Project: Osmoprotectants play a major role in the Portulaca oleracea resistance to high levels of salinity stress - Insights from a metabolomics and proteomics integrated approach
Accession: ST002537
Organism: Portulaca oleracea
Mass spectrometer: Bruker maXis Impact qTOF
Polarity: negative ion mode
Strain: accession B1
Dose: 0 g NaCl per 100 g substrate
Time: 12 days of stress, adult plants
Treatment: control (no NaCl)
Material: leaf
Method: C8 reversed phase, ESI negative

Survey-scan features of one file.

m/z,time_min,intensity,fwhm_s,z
734.0,0.08,2.6e4,3,-
602.0,0.09,1.3e6,2,1
1034.0,0.09,1.2e6,2,1
1334.0,0.09,1.0e6,2,-
1633.9,0.09,2.5e5,3,1
302.0,0.09,1.7e5,2,1
1336.0,0.09,2.3e4,2,-
1305.9,0.09,1.3e4,2,-
1555.9,0.09,5.8e3,2,-
1056.0,0.09,3.6e3,2,-
520.9,0.10,9.0e3,3,-
384.9,0.10,6.5e3,4,-
656.9,0.10,3.3e3,4,-
616.0,0.11,1.0e6,3,1
1566.0,0.11,1.1e5,2,1
792.9,0.11,2.0e3,3,-
966.0,0.12,3.4e5,2,1
316.0,0.12,7.8e4,2,-
1267.0,0.12,4.3e4,2,1
666.0,0.12,2.6e4,3,-
556.0,0.12,2.0e4,3,-
735.0,0.12,2.2e3,4,-
586.0,0.13,2.9e3,4,-
316.9,0.56,1.4e3,29,-
315.1,0.94,5.9e3,3,-
383.1,0.95,1.0e3,2,-
311.2,1.12,1.2e3,2,-
325.2,1.16,1.1e3,3,-
966.0,1.24,9.9e2,11,-
316.9,1.44,1.2e3,53,-
982.6,2.07,2.2e3,4,-
981.6,2.09,4.8e3,6,-
1049.6,2.10,2.1e3,5,-
316.9,2.41,1.1e3,16,-
819.5,2.52,1.1e4,6,1
887.5,2.52,6.5e3,7,1
719.5,2.53,8.6e2,3,-
316.9,2.67,1.0e3,10,-
821.5,2.87,1.8e3,6,-
889.5,2.87,1.5e3,6,-
